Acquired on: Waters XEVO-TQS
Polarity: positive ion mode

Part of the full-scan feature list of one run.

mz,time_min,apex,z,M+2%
752.362,0.37,7.7e6,-,-
564.306,0.51,7.5e6,-,-
606.552,0.51,7.5e6,-,-
533.645,0.57,1.3e8,-,-
516.618,0.57,1.3e8,-,-
516.554,0.57,1.3e8,-,-
516.490,0.57,1.3e8,-,-
516.426,0.57,1.3e8,-,-
516.362,0.57,1.3e8,-,-
516.298,0.57,1.3e8,-,-
516.234,0.57,1.3e8,-,-
516.170,0.57,1.3e8,-,-
516.042,0.57,1.3e8,-,-
515.914,0.57,1.3e8,-,-
515.850,0.57,1.3e8,-,-
515.786,0.57,1.3e8,-,-
515.722,0.57,1.3e8,-,-
516.106,0.57,1.3e8,-,-
515.978,0.57,1.3e8,-,-
514.890,0.57,1.3e8,-,-
515.658,0.57,1.3e8,-,-
515.594,0.57,1.3e8,-,-
515.530,0.57,1.3e8,-,-
533.709,0.57,1.3e8,-,-
533.773,0.57,1.1e8,-,-
534.221,0.57,1.0e8,-,-
534.029,0.57,1.0e8,-,-
534.349,0.57,1.0e8,-,-
533.965,0.57,9.9e7,-,-
534.093,0.57,9.8e7,-,-
534.157,0.57,9.8e7,-,-
533.837,0.57,9.7e7,-,-
534.413,0.57,9.5e7,-,-
533.901,0.57,9.4e7,-,-
534.285,0.57,9.3e7,-,-
534.477,0.57,8.5e7,-,-
518.218,0.57,7.9e7,-,-
518.410,0.57,7.8e7,-,-
518.282,0.57,7.8e7,-,-
534.541,0.57,7.6e7,-,-
